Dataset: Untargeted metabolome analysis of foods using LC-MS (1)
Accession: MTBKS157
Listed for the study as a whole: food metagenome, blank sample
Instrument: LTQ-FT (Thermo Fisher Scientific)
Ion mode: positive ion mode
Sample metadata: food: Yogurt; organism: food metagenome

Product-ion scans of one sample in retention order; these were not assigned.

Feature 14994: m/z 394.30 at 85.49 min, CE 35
200.999   22, 300.995   19, 323.171   15
341.276   100, 342.730   37, 352.317   18
353.242   30, 375.698   50, 376.774   62
385.297   22

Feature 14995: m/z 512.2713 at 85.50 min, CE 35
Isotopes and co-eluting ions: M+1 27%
299.733   22, 378.274   21, 397.676   45
413.198   19, 467.366   24, 470.946   26
472.464   84, 477.307   33, 494.244   100
495.195   29

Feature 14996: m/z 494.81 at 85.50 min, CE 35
358.300   1, 449.252   3, 451.760   2
453.799   100, 471.125   6, 471.948   1
474.473   2, 477.148   2, 485.720   1
489.435   1

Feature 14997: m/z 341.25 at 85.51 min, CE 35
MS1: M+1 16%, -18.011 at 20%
122.928   2, 209.103   2, 269.073   2
294.339   2, 297.215   2, 301.041   1
307.190   7, 324.307   9, 325.254   100
332.319   2

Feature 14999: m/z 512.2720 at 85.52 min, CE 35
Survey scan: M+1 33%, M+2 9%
211.265   31, 410.237   45, 416.799   46
453.860   35, 470.853   77, 476.029   79
488.729   43, 494.074   100, 495.260   67
501.035   51

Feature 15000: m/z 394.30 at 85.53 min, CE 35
142.981   26, 230.235   10, 271.087   32
306.800   10, 335.707   64, 341.244   100
352.809   37, 373.017   23, 376.071   76
378.759   33

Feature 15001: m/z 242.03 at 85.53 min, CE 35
135.028   2, 181.235   2, 182.071   3
197.973   2, 199.192   2, 200.909   100
205.187   3, 213.929   7, 221.160   4
223.917   19

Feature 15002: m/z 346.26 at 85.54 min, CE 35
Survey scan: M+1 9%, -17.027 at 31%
169.013   19, 250.200   12, 251.099   17
279.257   31, 300.017   12, 309.716   12
310.761   49, 315.092   21, 328.253   100
329.192   11

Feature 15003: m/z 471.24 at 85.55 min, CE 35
218.032   25, 341.330   6, 384.336   10
392.821   20, 415.408   6, 430.169   100
447.790   9, 453.084   6, 453.751   5
462.672   5

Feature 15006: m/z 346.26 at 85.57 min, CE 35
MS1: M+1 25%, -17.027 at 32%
211.001   27, 225.182   17, 275.206   40
279.161   50, 293.178   28, 297.089   18
300.034   32, 305.011   18, 325.195   24
328.221   100

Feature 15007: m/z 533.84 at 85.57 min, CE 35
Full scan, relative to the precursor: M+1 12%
313.268   35, 483.843   38, 487.007   37
492.712   73, 497.150   44, 498.392   32
500.458   30, 515.522   80, 516.240   100
517.310   40

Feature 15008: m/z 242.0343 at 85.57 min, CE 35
109.044   4, 154.972   3, 178.027   3
180.910   3, 200.949   100, 210.943   4
218.938   3, 223.073   4, 224.108   15
230.157   4

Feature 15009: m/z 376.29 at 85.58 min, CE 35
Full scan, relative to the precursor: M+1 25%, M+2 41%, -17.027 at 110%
130.929   9, 153.021   9, 169.104   14
207.032   10, 309.099   16, 327.125   22
335.153   11, 341.245   100, 345.185   30
359.239   42

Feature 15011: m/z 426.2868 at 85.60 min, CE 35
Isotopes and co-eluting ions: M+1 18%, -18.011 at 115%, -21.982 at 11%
215.120   6, 239.096   4, 280.170   4
339.364   6, 341.221   4, 361.703   5
398.695   8, 408.260   100, 409.319   7
411.152   5

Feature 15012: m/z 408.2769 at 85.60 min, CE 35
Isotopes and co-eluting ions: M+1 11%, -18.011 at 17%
143.107   16, 184.967   15, 201.070   13
318.838   76, 323.286   64, 341.341   85
358.867   16, 367.294   21, 390.465   100
391.153   15

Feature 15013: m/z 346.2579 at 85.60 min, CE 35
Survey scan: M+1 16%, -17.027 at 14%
209.043   17, 217.257   20, 279.249   49
293.252   18, 297.147   21, 300.090   25
310.316   33, 311.147   27, 315.038   17
328.147   100

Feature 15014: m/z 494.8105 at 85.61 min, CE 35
391.182   2, 419.042   2, 429.227   3
445.015   3, 453.891   100, 470.463   4
471.486   9, 476.239   5, 477.358   4
486.397   2

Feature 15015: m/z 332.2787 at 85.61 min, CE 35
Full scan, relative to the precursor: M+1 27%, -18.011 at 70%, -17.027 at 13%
155.106   26, 279.199   48, 282.924   29
287.001   21, 291.032   61, 297.251   26
301.004   38, 314.242   100, 315.120   42
323.836   36

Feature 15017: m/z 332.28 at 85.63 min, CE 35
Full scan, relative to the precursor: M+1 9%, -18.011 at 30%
109.023   37, 183.036   47, 229.953   33
233.196   32, 275.962   27, 279.289   78
283.010   30, 296.905   54, 313.880   100
314.871   90

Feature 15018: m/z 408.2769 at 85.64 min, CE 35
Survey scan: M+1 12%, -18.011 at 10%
123.001   26, 175.034   15, 253.209   20
280.888   18, 318.720   20, 323.275   21
367.363   31, 373.290   16, 390.218   100
391.091   87

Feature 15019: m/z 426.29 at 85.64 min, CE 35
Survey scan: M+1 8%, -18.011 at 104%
234.879   7, 253.227   9, 357.374   7
366.408   11, 379.989   8, 385.259   10
407.697   47, 408.312   100, 409.365   55
411.399   10

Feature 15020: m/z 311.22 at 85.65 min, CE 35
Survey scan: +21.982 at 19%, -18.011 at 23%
209.216   4, 211.164   4, 227.020   4
247.227   2, 253.254   3, 257.160   3
269.869   2, 275.189   15, 283.279   3
293.229   100

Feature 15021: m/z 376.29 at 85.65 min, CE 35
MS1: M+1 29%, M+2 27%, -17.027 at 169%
166.910   12, 291.280   10, 324.859   9
327.039   17, 335.055   18, 341.395   100
345.046   11, 358.301   32, 359.093   26
367.251   7

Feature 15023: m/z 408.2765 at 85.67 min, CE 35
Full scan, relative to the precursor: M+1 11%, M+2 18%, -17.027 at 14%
201.163   19, 253.069   12, 257.065   13
258.829   10, 318.977   49, 341.284   72
358.837   32, 373.252   15, 390.351   100
391.043   29

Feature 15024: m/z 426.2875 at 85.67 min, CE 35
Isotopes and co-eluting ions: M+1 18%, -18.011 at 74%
146.847   7, 281.136   8, 294.680   8
300.980   8, 342.374   8, 366.452   11
381.904   10, 385.132   23, 408.175   100
409.102   8

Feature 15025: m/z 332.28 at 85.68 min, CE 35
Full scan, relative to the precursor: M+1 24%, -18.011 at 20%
138.868   23, 223.280   16, 239.239   25
241.059   32, 242.993   17, 261.323   42
279.306   100, 288.949   16, 314.247   55
315.175   56

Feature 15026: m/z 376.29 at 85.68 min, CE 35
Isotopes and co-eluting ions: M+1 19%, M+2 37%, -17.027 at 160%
195.247   6, 243.216   7, 327.056   16
334.398   8, 341.273   100, 345.007   6
348.254   7, 353.059   6, 358.002   9
359.119   43

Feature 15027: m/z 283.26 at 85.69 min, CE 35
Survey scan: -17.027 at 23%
94.968   5, 120.943   5, 128.928   8
135.106   5, 148.883   6, 150.982   7
225.057   11, 241.765   5, 247.210   48
265.244   100

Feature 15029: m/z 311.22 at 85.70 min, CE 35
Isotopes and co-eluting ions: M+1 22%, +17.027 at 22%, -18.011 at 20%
167.198   3, 171.126   3, 180.938   3
211.116   2, 227.014   2, 247.229   3
253.232   5, 266.932   3, 275.150   9
293.250   100

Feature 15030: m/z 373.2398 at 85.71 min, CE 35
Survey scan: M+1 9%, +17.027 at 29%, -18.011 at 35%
185.225   7, 265.206   19, 279.198   25
281.273   36, 324.272   8, 327.324   16
337.243   15, 354.395   11, 355.214   100
356.004   9

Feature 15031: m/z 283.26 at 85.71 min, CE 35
109.149   5, 121.013   5, 135.135   8
176.996   6, 181.116   5, 225.070   9
239.021   6, 241.294   4, 247.151   33
265.203   100

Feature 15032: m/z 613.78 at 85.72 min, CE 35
436.809   100, 515.193   90, 515.846   26
578.341   29, 596.095   68

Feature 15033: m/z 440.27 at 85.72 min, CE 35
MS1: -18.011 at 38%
208.878   21, 260.115   17, 328.169   19
337.333   14, 369.204   12, 394.164   20
394.822   14, 402.922   13, 422.263   100
431.374   13

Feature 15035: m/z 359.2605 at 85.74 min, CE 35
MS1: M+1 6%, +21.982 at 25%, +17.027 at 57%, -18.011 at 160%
121.047   3, 122.972   2, 233.042   3
247.250   10, 251.313   18, 265.320   8
313.296   3, 323.135   4, 341.250   100
344.936   2

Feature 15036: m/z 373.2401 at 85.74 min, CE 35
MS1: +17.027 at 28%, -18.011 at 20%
160.908   12, 189.087   7, 233.287   4
241.087   4, 265.151   8, 279.047   7
285.279   7, 311.147   4, 332.265   6
355.343   100

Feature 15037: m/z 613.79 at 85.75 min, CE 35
341.304   22, 393.380   18, 441.004   44
455.202   31, 497.179   30, 578.024   36
590.656   100, 594.839   45, 596.070   62
603.474   84

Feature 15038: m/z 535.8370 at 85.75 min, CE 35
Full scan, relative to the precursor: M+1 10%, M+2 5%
215.197   29, 307.806   34, 313.699   25
324.138   32, 377.888   29, 491.425   91
492.548   41, 505.216   48, 518.478   100
519.397   57

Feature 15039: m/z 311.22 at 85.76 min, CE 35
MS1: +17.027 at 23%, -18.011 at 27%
167.133   2, 209.067   3, 225.007   3
235.253   4, 253.255   6, 265.060   3
266.998   3, 275.133   13, 283.266   3
293.171   100

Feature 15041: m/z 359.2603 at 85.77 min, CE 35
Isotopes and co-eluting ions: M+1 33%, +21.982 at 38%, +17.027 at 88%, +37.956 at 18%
163.198   2, 247.240   4, 251.276   23
265.235   11, 271.277   2, 315.099   2
318.156   2, 323.370   3, 341.200   100
350.316   2

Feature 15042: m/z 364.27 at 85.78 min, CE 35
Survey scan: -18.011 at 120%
210.947   27, 274.303   14, 305.213   36
318.880   43, 319.833   31, 328.340   21
332.909   21, 333.765   22, 346.069   98
347.103   100

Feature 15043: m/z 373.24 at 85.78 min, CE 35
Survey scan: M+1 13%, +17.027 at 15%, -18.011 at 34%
243.149   5, 265.251   8, 273.317   5
279.302   19, 281.290   16, 327.059   8
328.079   7, 341.867   5, 355.244   100
356.180   5

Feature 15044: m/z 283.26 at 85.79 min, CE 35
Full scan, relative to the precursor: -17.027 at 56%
95.071   3, 96.931   7, 135.048   6
149.022   4, 206.940   5, 223.262   8
225.008   14, 247.148   24, 265.300   100
271.699   11

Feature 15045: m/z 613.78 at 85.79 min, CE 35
358.214   24, 364.760   12, 410.154   29
535.016   12, 548.831   13, 552.179   12
576.351   14, 577.350   16, 595.279   36
596.229   100

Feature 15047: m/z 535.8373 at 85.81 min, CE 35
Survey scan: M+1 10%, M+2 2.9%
376.359   52, 389.402   23, 463.126   24
473.304   26, 475.374   55, 476.258   31
517.593   100, 518.574   35, 519.292   24
525.772   30

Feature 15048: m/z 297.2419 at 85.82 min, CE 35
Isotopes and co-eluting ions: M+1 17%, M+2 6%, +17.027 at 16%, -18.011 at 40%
98.905   3, 139.007   5, 197.113   4
211.113   3, 221.181   2, 233.219   3
237.175   3, 239.183   16, 251.277   3
279.188   100

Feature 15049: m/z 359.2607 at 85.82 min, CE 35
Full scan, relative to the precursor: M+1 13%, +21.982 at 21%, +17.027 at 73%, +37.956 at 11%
151.167   2, 247.080   3, 251.263   14
265.309   10, 323.131   2, 327.380   2
328.176   2, 340.276   3, 341.316   100
342.286   3

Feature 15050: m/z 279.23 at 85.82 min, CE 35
108.954   15, 149.029   12, 204.978   34
209.211   10, 221.058   31, 223.230   12
235.033   22, 237.198   11, 243.284   34
261.172   100

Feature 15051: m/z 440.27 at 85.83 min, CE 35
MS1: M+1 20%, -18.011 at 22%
197.094   22, 248.262   25, 267.294   44
353.310   53, 369.196   34, 381.932   25
399.164   48, 404.913   43, 409.161   32
422.202   100

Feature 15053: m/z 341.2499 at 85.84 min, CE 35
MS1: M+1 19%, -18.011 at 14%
121.032   2, 143.084   2, 156.960   3
231.141   2, 245.222   3, 247.226   8
283.170   5, 299.298   2, 305.194   3
323.262   100

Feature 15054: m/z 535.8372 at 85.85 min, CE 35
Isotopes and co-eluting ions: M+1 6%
176.986   39, 375.353   28, 415.345   42
423.506   36, 424.710   19, 497.181   28
499.885   26, 517.665   71, 518.425   100
520.422   21

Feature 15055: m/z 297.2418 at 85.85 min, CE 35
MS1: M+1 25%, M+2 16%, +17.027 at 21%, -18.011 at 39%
183.029   5, 197.111   5, 211.053   4
225.211   3, 239.176   15, 243.267   2
251.244   3, 257.180   2, 261.241   8
279.199   100

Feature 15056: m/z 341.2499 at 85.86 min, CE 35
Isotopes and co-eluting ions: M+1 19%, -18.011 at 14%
247.180   3, 249.207   2, 307.304   6
312.149   1, 325.242   100

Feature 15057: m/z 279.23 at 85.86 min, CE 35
109.041   17, 149.056   13, 167.179   11
175.125   11, 179.224   22, 193.180   11
221.119   13, 237.243   11, 243.111   27
261.287   100

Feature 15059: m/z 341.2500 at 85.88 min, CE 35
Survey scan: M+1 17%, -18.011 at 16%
121.008   1, 135.091   3, 168.939   2
172.918   1, 182.935   2, 245.247   3
247.158   11, 295.319   2, 305.260   2
323.272   100

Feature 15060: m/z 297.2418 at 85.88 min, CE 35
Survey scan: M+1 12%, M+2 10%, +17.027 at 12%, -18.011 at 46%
155.146   3, 183.212   2, 197.053   6
227.278   4, 236.974   2, 239.184   11
243.058   3, 261.208   3, 279.197   100
280.263   2

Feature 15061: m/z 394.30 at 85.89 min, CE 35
137.062   34, 232.278   44, 323.257   30
341.193   78, 352.819   100, 358.358   31
359.025   31, 371.961   28, 376.290   61
377.230   31

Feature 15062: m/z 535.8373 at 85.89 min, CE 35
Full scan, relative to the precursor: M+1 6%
355.378   43, 423.991   100, 457.115   46
460.987   42, 500.468   38, 506.387   82
517.196   84, 517.976   46, 518.668   48
526.496   39

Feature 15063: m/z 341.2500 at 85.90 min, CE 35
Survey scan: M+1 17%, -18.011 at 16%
123.025   2, 151.123   2, 193.009   1
247.141   3, 248.971   2, 273.209   4
285.236   2, 301.232   3, 307.326   7
325.193   100

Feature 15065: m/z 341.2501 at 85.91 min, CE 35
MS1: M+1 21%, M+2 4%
109.104   3, 121.086   2, 135.118   3
183.111   2, 186.977   3, 211.250   2
245.131   6, 247.229   6, 305.216   4
323.290   100

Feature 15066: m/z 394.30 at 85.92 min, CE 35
283.295   27, 285.073   25, 295.258   11
312.188   17, 341.296   100, 344.731   13
350.106   20, 353.124   12, 376.147   84
377.263   86

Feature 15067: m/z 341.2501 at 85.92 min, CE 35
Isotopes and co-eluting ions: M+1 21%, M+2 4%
132.987   2, 149.070   1, 209.252   1
212.967   1, 232.080   2, 297.247   3
301.761   1, 307.220   7, 314.760   3
325.297   100

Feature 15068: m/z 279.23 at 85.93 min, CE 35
123.075   10, 149.035   12, 165.087   10
167.036   22, 204.853   20, 221.111   20
237.229   23, 243.231   32, 251.201   10
261.273   100

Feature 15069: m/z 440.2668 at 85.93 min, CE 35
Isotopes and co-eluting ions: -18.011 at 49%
229.125   19, 288.332   14, 295.114   15
311.356   20, 336.817   14, 383.131   24
404.371   18, 421.516   49, 422.364   100
423.365   38

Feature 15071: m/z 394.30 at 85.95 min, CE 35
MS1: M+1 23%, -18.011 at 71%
272.046   25, 299.241   34, 306.043   15
337.087   13, 340.748   31, 341.380   74
344.914   23, 357.990   14, 376.300   100
377.325   25

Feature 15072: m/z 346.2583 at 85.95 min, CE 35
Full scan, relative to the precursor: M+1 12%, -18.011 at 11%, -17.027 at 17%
151.080   32, 227.269   41, 235.080   29
275.025   35, 279.169   49, 294.296   39
309.791   29, 311.053   56, 328.070   100
328.694   82

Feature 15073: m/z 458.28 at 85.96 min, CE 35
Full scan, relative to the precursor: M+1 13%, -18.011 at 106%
189.226   8, 235.126   9, 334.118   13
373.356   8, 412.045   28, 417.260   7
427.184   15, 427.879   17, 440.075   100
441.166   23

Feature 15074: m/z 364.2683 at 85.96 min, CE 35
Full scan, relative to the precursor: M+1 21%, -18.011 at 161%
107.016   13, 122.992   13, 156.991   21
253.174   13, 305.217   31, 328.695   45
329.353   11, 343.250   19, 346.164   75
347.194   100

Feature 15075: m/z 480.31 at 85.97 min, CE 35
308.348   3, 339.348   100, 389.004   1
445.279   3, 462.165   8, 463.249   6

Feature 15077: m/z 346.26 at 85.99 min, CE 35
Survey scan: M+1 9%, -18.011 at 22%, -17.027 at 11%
169.139   12, 198.996   11, 239.195   9
241.255   16, 254.982   16, 269.110   9
315.072   17, 325.799   10, 328.211   100
329.237   40

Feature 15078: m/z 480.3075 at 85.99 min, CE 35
270.273   2, 339.311   100, 373.315   1
417.348   1, 435.875   2, 462.183   7
463.014   4

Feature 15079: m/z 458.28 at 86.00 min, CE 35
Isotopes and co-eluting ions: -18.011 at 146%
243.162   17, 329.960   20, 397.317   18
398.999   22, 409.251   44, 412.162   48
439.473   59, 440.194   100, 441.190   52
450.318   35

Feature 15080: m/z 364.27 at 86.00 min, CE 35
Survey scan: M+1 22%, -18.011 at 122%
122.829   23, 225.143   40, 248.880   41
297.369   37, 305.132   31, 320.031   54
329.057   60, 335.239   25, 345.812   89
347.150   100

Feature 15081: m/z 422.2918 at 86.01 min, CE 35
147.004   11, 197.041   17, 265.072   46
279.277   25, 337.220   39, 351.237   27
355.175   28, 373.200   18, 387.027   28
404.244   100

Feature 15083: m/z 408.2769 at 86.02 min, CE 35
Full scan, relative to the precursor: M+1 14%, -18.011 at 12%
242.961   14, 259.264   10, 318.896   9
341.363   53, 358.940   18, 367.385   13
373.037   24, 390.176   100, 391.000   53
399.206   17

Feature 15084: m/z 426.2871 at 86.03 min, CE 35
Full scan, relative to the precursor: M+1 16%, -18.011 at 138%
195.181   7, 298.237   7, 332.276   18
339.309   17, 357.112   16, 380.880   15
394.996   22, 407.681   14, 408.328   100
409.321   25

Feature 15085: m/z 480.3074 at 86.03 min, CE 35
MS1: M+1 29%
339.346   100, 434.090   2, 444.357   1
462.122   8, 463.239   4

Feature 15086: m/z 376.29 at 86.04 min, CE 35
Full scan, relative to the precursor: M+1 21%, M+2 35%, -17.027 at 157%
291.286   6, 305.124   7, 312.974   8
326.901   33, 330.321   9, 334.804   13
341.173   100, 345.201   18, 358.167   32
359.118   56

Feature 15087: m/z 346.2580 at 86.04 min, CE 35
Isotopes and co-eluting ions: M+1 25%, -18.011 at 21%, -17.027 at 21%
163.141   17, 177.094   19, 191.127   29
275.158   28, 279.137   44, 297.238   20
315.257   41, 327.251   54, 328.240   100
329.110   89

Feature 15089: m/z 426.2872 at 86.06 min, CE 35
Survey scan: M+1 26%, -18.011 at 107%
211.225   12, 254.975   14, 282.195   12
283.764   15, 349.291   10, 395.285   10
402.714   18, 408.208   100, 409.320   9
411.488   14

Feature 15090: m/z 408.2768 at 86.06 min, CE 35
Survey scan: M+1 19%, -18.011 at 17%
135.105   15, 171.187   13, 265.190   21
313.270   29, 341.424   65, 355.036   14
372.247   29, 373.348   15, 390.290   100
391.232   38

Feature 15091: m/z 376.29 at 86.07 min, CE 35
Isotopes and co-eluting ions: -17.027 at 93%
242.896   8, 300.771   10, 306.174   11
316.139   10, 326.668   15, 334.955   27
341.377   68, 345.212   10, 358.201   18
359.119   100

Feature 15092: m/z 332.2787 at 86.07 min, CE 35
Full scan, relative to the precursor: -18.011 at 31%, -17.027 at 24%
155.201   54, 197.172   68, 236.783   33
265.217   100, 293.276   67, 295.238   65
301.091   41, 305.097   53, 313.721   75
315.239   86

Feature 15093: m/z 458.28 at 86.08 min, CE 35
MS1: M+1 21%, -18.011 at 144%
195.231   20, 277.240   26, 395.352   28
409.134   26, 412.218   48, 421.091   29
423.294   68, 439.741   29, 440.393   100
441.205   48

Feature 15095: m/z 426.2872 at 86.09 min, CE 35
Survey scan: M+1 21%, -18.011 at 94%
138.888   9, 229.052   16, 281.292   14
368.453   14, 377.246   12, 390.670   14
395.292   9, 407.819   36, 408.436   100
409.158   9

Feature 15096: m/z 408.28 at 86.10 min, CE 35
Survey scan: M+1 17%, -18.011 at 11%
245.189   30, 271.210   39, 273.195   22
323.383   55, 355.284   41, 358.967   25
362.240   26, 372.659   26, 390.222   100
399.012   30

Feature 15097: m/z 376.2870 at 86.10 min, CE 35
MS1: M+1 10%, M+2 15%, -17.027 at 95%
228.870   6, 291.155   10, 316.199   7
322.195   9, 322.864   17, 327.212   16
335.046   10, 340.340   6, 341.252   100
358.795   78

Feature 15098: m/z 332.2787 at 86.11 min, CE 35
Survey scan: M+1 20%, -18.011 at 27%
163.104   13, 183.079   9, 237.262   10
243.187   15, 255.114   14, 261.222   8
279.245   47, 301.113   40, 314.071   10
315.023   100

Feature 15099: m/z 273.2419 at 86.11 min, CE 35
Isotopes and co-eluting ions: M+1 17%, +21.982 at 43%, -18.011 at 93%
109.100   10, 149.141   10, 175.100   28
191.136   11, 216.992   12, 229.260   13
236.931   7, 238.942   7, 255.184   100
263.790   27

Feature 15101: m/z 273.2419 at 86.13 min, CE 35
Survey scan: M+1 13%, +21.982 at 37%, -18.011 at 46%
144.850   11, 160.163   10, 161.192   6
177.207   12, 185.030   19, 211.117   12
227.091   12, 237.063   12, 255.135   100
256.158   12

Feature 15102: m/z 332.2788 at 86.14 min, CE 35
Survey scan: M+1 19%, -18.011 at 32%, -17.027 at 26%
123.013   30, 167.072   29, 187.091   23
247.072   42, 279.312   45, 296.894   22
300.903   68, 314.198   100, 315.156   81
324.346   25

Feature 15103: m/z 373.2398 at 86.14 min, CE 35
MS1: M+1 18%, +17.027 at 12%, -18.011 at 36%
227.036   11, 265.215   18, 273.205   10
279.309   33, 281.310   43, 283.277   12
331.858   21, 337.241   13, 355.086   100
355.795   11

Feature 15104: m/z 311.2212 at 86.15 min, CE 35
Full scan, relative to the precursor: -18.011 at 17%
169.203   2, 183.061   2, 225.079   2
227.017   3, 250.926   4, 253.186   4
255.211   2, 269.202   2, 275.317   7
293.178   100

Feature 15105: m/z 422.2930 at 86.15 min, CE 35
243.060   21, 253.124   43, 265.189   79
327.087   40, 337.238   49, 355.280   64
372.998   63, 390.175   29, 391.256   38
404.167   100

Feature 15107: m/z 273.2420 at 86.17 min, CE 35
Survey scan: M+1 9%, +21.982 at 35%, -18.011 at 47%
122.855   5, 133.038   5, 162.985   10
177.224   10, 210.931   10, 212.968   22
236.816   6, 245.223   16, 255.154   100
256.811   8

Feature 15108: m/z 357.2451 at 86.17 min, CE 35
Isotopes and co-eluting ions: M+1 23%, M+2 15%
186.911   2, 233.256   2, 247.190   7
251.259   29, 300.980   3, 315.231   5
328.371   1, 341.258   100, 342.251   7
350.199   3

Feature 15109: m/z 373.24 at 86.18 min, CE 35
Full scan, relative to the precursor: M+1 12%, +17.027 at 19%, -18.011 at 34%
185.053   9, 269.700   6, 270.896   5
273.108   23, 279.243   14, 284.928   9
311.277   14, 327.049   6, 355.165   100
356.197   5

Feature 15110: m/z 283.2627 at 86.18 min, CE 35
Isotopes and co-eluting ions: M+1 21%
95.024   7, 101.033   6, 108.990   8
121.157   6, 134.996   7, 149.139   13
183.063   8, 225.184   8, 247.285   30
265.101   100

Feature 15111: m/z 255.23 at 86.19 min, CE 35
108.966   2, 142.966   3, 149.081   4
157.046   3, 163.135   2, 171.093   6
184.992   6, 198.972   7, 219.239   28
237.128   100

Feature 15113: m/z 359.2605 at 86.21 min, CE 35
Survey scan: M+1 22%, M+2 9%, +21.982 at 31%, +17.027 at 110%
133.001   2, 187.094   2, 232.761   1
250.767   4, 255.157   2, 265.264   13
271.202   2, 285.232   2, 315.246   3
341.331   100

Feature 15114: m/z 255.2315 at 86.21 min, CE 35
128.853   2, 129.937   3, 157.034   4
171.075   6, 185.060   6, 197.134   4
198.993   2, 213.116   2, 219.188   23
237.187   100

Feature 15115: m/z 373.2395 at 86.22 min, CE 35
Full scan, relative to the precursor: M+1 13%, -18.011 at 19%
185.158   5, 227.022   3, 242.832   2
265.277   9, 281.224   11, 283.324   3
337.398   6, 338.100   6, 345.059   2
355.311   100

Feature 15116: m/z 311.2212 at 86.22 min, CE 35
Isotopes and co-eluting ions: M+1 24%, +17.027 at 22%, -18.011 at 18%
195.061   2, 197.070   4, 211.157   3
225.134   4, 227.059   3, 235.229   3
253.213   5, 269.239   3, 275.266   17
293.190   100

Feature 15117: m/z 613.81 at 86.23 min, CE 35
321.260   35, 434.357   23, 447.841   29
488.039   21, 549.574   21, 551.646   32
564.580   21, 577.266   28, 595.180   100
596.136   56

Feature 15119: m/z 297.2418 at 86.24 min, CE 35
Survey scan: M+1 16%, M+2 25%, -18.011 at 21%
169.036   2, 183.027   2, 195.136   3
196.995   5, 211.083   3, 236.900   4
239.230   12, 253.106   2, 261.325   5
279.220   100

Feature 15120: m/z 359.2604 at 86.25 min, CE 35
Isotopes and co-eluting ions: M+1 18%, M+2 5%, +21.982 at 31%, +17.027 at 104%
135.018   2, 247.266   6, 251.286   26
265.298   15, 284.338   1, 313.125   1
315.133   5, 323.196   3, 341.287   100
342.121   2

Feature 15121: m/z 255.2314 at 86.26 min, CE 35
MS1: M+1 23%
142.913   3, 149.096   2, 154.939   2
157.160   3, 163.183   2, 171.059   8
185.076   8, 199.094   5, 219.235   24
237.231   100

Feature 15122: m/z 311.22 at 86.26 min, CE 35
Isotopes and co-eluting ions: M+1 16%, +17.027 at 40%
142.981   1, 195.093   1, 207.123   2
211.069   2, 249.236   2, 253.010   4
257.153   1, 275.205   8, 283.073   3
293.237   100

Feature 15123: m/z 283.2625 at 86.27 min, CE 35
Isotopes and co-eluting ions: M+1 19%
88.980   3, 92.907   3, 101.064   3
135.094   4, 137.032   4, 204.923   4
225.230   8, 247.270   20, 265.150   100
266.253   4

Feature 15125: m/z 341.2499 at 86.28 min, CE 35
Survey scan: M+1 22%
109.123   2, 121.150   3, 135.025   2
231.276   2, 245.210   3, 247.174   10
295.177   2, 299.295   3, 305.330   5
323.290   100

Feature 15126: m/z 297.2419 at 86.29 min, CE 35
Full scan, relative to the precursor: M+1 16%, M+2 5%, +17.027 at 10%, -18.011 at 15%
183.146   5, 196.983   6, 211.017   4
221.023   3, 225.177   4, 237.149   4
239.090   17, 243.093   2, 261.252   5
279.169   100

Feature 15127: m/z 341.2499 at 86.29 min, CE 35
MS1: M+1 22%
109.116   3, 122.999   3, 134.834   2
170.904   2, 175.093   2, 202.861   2
231.139   2, 273.290   2, 307.349   6
325.239   100

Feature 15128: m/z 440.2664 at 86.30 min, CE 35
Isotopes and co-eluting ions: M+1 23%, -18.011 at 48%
202.001   46, 275.805   21, 291.255   18
352.242   30, 353.417   21, 404.839   30
412.237   19, 421.281   55, 422.295   100
423.323   41

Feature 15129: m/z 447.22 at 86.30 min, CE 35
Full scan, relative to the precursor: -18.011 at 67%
218.837   58, 254.793   51, 265.272   46
289.055   100, 293.277   62, 384.423   63
397.178   51, 412.135   79, 429.065   43
430.233   71

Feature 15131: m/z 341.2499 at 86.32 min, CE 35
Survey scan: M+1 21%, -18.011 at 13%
121.037   3, 134.941   2, 149.098   3
172.967   2, 187.055   2, 245.161   3
247.201   5, 299.264   2, 305.247   2
323.262   100

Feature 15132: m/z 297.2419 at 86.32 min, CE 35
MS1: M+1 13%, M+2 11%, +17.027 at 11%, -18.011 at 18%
139.050   4, 169.221   2, 183.136   2
197.074   5, 211.073   3, 237.212   4
239.107   9, 243.300   2, 261.319   5
279.185   100

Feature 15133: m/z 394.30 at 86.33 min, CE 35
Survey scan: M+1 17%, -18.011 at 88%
209.111   35, 243.209   23, 323.902   22
341.144   67, 348.320   33, 353.284   26
359.042   19, 363.203   28, 376.295   100
377.176   65

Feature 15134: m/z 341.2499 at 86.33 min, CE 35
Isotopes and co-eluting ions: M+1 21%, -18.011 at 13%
137.181   1, 247.215   1, 265.171   2
271.060   1, 293.985   1, 298.346   1
307.215   7, 311.975   2, 325.294   100

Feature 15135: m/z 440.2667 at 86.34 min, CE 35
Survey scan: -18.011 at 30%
151.172   9, 155.059   11, 189.797   8
237.083   7, 241.113   10, 330.231   7
352.908   16, 404.753   17, 422.209   100
423.161   22
